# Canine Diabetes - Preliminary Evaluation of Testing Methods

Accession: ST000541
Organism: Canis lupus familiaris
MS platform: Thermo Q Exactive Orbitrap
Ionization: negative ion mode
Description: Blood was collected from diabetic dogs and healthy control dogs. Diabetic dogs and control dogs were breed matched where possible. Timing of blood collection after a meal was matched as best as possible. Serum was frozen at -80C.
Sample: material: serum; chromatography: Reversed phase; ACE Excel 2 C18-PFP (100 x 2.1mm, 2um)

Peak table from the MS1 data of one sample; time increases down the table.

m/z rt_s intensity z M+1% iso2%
218.8532 1013 4.2e5 - - -
161.9353 1014 2.4e5 - - -
136.8628 1014 4.8e5 - - -
116.8947 1014 1.7e5 - - -
138.8905 1014 1.4e5 - - -
119.9076 1014 9.7e4 - - -
196.9215 1014 6.7e4 - - -
142.9290 1014 4.6e5 - - -
194.9057 1015 3.1e5 - - -
171.8314 1015 1.6e5 - - -
163.8974 1015 1.2e5 - - -
82.9714 1015 8.0e4 - - -
100.9606 1015 5.0e5 - - -
113.9265 1016 8.4e4 - - -
128.8815 1016 7.3e4 - - -
99.9254 1016 3.6e5 - - -
197.9630 1016 7.4e4 - - -
213.0151 1016 6.5e4 - - -
260.9160 1017 2.1e5 - - -
121.9440 1017 6.4e4 - - -
159.9391 1017 3.5e5 - - -
127.0148 1017 6.3e4 - - -
116.9620 1017 1.7e5 - - -
148.9187 1018 4.1e5 - - -
89.0240 1018 1.0e5 - - -
182.8999 1018 1.3e5 - - -
98.9389 1018 3.1e5 - - -
102.9377 1018 7.0e4 - - -
174.8870 1019 2.9e5 - - -
553.1314 1019 1.2e5 - - -
89.0240 1019 9.3e4 - - -
176.8432 1019 1.0e5 - - -
184.8967 1019 8.6e4 - - -
92.9278 1019 6.5e4 - - -
138.8602 1020 6.9e4 - - -
162.9824 1020 1.7e5 - - -
800.5447 1020 1.2e5 1 58 -
802.5583 1020 7.4e4 1 57 -
180.8400 1020 6.5e4 - - -
150.9164 1020 6.6e4 - - -
97.0404 1021 5.4e5 - - -
82.0293 1021 2.3e5 - - -
113.0355 1021 2.2e5 - - -
98.0245 1021 1.9e5 - - -
96.0088 1021 1.8e5 - - -
123.0563 1021 1.1e5 - - -
93.0199 1021 3.3e5 - - -
166.0159 1021 2.1e5 - - -
171.0313 1021 2.0e5 - - -
180.0315 1021 1.9e5 - - -
160.0523 1021 1.4e5 - - -
162.0312 1021 9.7e4 - - -
148.0153 1021 8.5e4 - - -
187.0626 1021 8.0e4 - - -
102.0095 1021 5.6e5 - - -
146.0360 1021 4.5e5 - - -
176.0578 1021 2.6e5 - - -
135.0676 1021 2.5e5 - - -
148.0629 1021 1.9e5 - - -
162.0426 1021 1.7e5 - - -
185.0470 1021 1.2e5 - - -
177.0417 1021 1.2e5 - - -
187.0739 1021 1.1e5 - - -
181.0270 1021 9.0e4 - - -
163.0625 1021 3.7e5 - - -
137.0468 1021 2.0e5 - - -
175.0508 1021 1.5e5 - - -
164.0465 1021 1.4e5 - - -
163.0261 1021 1.4e5 - - -
215.0686 1021 1.2e5 - - -
189.0419 1021 9.6e4 - - -
148.0271 1021 9.3e4 - - -
224.0691 1021 8.7e4 - - -
185.0345 1021 8.3e4 - - -
190.0370 1021 7.6e4 - - -
204.0524 1021 7.5e4 - - -
192.0529 1021 6.0e4 - - -
160.0629 1021 5.5e5 1 7 -
109.0280 1021 5.5e5 - - -
188.0577 1021 4.6e5 - - -
168.0316 1021 4.2e5 - - -
165.0417 1021 3.8e5 - - -
146.0235 1021 3.8e5 - - -
135.0438 1021 3.8e5 - - -
186.0784 1021 3.6e5 - - -
148.0516 1021 3.5e5 - - -
173.0467 1021 3.5e5 - - -
144.0563 1021 3.4e5 - - -
171.0560 1021 3.3e5 - - -
160.0392 1021 3.2e5 - - -
109.0042 1021 2.9e5 - - -
199.0737 1021 2.8e5 - - -
185.0585 1021 2.8e5 - - -
82.0405 1021 2.7e5 - - -
186.0421 1021 2.7e5 - - -
148.0394 1021 2.5e5 - - -
93.0328 1021 2.4e5 - - -
173.0715 1021 2.3e5 - - -
123.0438 1021 2.2e5 - - -
209.0580 1021 2.1e5 - - -
121.0157 1021 2.0e5 - - -
171.0430 1021 2.0e5 - - -
162.0554 1021 1.9e5 - - -
136.0152 1021 1.9e5 - - -
146.0599 1021 1.8e5 - - -
150.0550 1021 1.6e5 - - -
160.0268 1021 1.5e5 - - -
164.0341 1021 1.5e5 - - -
151.0260 1021 1.4e5 - - -
223.0737 1021 1.4e5 - - -
202.0735 1021 1.3e5 - - -
179.0573 1021 1.2e5 - - -
81.0453 1021 1.1e5 - - -
187.0503 1021 1.1e5 - - -
198.0666 1021 1.1e5 - - -
198.0421 1021 1.1e5 - - -
213.0892 1021 1.0e5 - - -
196.0507 1021 9.3e4 - - -
227.0688 1021 9.3e4 - - -
164.0578 1021 9.1e4 - - -
225.0894 1021 8.7e4 - - -
201.0531 1021 8.1e4 - - -
189.0661 1021 8.0e4 - - -
175.0261 1021 7.6e4 - - -
236.0691 1021 7.4e4 - - -
94.0124 1021 7.3e4 - - -
186.0664 1021 7.1e4 - - -
212.0578 1021 6.6e4 - - -
199.0376 1021 6.3e4 - - -
163.0388 1021 6.1e4 - - -
150.0308 1022 5.4e5 - - -
158.0601 1022 4.9e5 - - -
159.0556 1022 4.9e5 - - -
156.0445 1022 3.3e5 - - -
174.0785 1022 3.1e5 - - -
183.0425 1022 3.1e5 - - -
157.0402 1022 2.9e5 - - -
196.0627 1022 2.8e5 - - -
138.0308 1022 2.5e5 - - -
175.0623 1022 2.4e5 - - -
155.0238 1022 2.1e5 - - -
198.0784 1022 1.9e5 1 11 30
173.0587 1022 1.8e5 - - -
200.0578 1022 1.7e5 - - -
210.0660 1022 1.3e5 - - -
159.0431 1022 1.3e5 - - -
213.0532 1022 1.2e5 - - -
190.0734 1022 1.1e5 - - -
173.0349 1022 1.1e5 - - -
238.0846 1022 7.3e4 - - -
210.0537 1022 6.9e4 - - -
222.0535 1022 6.9e4 - - -
211.0736 1022 2.8e5 - - -
84.0217 1022 1.8e5 - - -
136.0391 1022 1.2e5 - - -
207.0425 1022 6.8e4 - - -
169.0396 1022 4.6e5 - - -
104.0126 1022 3.9e5 - - -
183.0552 1022 3.7e5 - - -
129.0208 1022 3.5e5 - - -
171.0674 1022 2.9e5 - - -
185.0715 1022 1.7e5 - - -
184.0510 1022 1.6e5 - - -
137.0356 1022 1.3e5 - - -
169.0277 1022 8.8e4 - - -
173.0830 1022 6.6e4 - - -
210.0783 1022 6.8e4 - - -
221.0580 1022 6.5e4 - - -
79.0170 1022 3.6e5 - - -
77.0139 1022 1.1e5 - - -
146.0552 1023 2.9e5 - - -
84.0086 1023 2.5e5 - - -
195.0424 1023 2.0e5 - - -
98.0119 1023 1.3e5 - - -
142.0285 1023 3.6e5 - - -
125.0356 1023 2.4e5 - - -
208.0629 1023 8.6e4 - - -
181.0398 1023 7.6e4 - - -
117.0287 1023 4.8e5 - - -
169.0518 1023 4.0e5 - - -
106.0171 1023 3.9e5 - - -
123.0200 1023 3.6e5 - - -
115.0176 1023 1.1e5 - - -
138.0097 1023 7.1e4 - - -
126.0225 1023 6.6e4 - - -
111.0199 1023 4.2e5 - - -
158.0548 1023 6.5e4 - - -
110.0121 1024 7.0e4 - - -
85.0038 1024 2.8e5 - - -
78.0218 1024 2.6e5 - - -
144.0203 1024 3.8e5 - - -
167.0362 1024 3.6e5 - - -
121.0044 1024 3.1e5 1 5 -
194.0472 1024 1.4e5 - - -
140.0131 1024 1.3e5 - - -
126.0099 1024 1.2e5 - - -
147.0200 1024 9.5e4 - - -
183.0673 1024 8.9e4 - - -
183.0313 1024 6.7e4 - - -
168.0560 1024 6.2e4 - - -
113.0145 1025 4.4e5 1 7 21
127.0177 1025 4.1e5 1 10 -
154.0285 1025 3.7e5 - - -
168.0442 1025 2.9e5 - - -
102.0221 1025 2.7e5 - - -
144.0564 1025 2.7e5 - - -
154.0411 1025 2.5e5 - - -
143.0485 1025 2.2e5 - - -
145.0284 1025 2.1e5 - - -
165.0206 1025 2.0e5 - - -
181.0519 1025 1.9e5 - - -
117.0457 1025 1.9e5 - - -
117.0096 1025 1.7e5 - - -
156.0567 1025 1.4e5 - - -
138.0098 1025 1.4e5 - - -
179.0363 1025 1.3e5 - - -
103.0299 1025 1.1e5 - - -
166.0408 1025 1.1e5 - - -
104.0014 1025 1.0e5 1 7 -
153.0334 1025 1.0e5 - - -
141.0331 1025 1.0e5 - - -
126.0225 1025 9.5e4 - - -
153.0208 1025 8.8e4 - - -
152.0254 1025 8.4e4 - - -
112.0068 1025 7.7e4 - - -
139.0302 1025 7.2e4 - - -
164.0256 1025 7.1e4 - - -
193.0518 1025 7.0e4 - - -
192.0317 1025 6.7e4 - - -
101.0143 1025 6.4e4 - - -
152.0128 1025 6.4e4 - - -
180.0444 1025 6.0e4 - - -
88.0063 1025 4.4e5 - - -
104.0377 1025 1.5e5 - - -
143.0247 1025 1.0e5 - - -
89.9984 1025 8.8e4 - - -
87.0195 1026 9.1e4 - - -
80.9163 1027 7.1e4 - - -
78.9184 1027 6.7e4 - - -
94.0043 1027 6.4e4 - - -
80.9744 1032 2.2e5 - - -
82.9714 1032 9.7e4 - - -
99.0198 1032 6.1e4 1 3 14
83.9960 1032 8.5e4 - - -
83.9961 1034 9.4e4 - - -
83.9961 1036 1.1e5 - - -
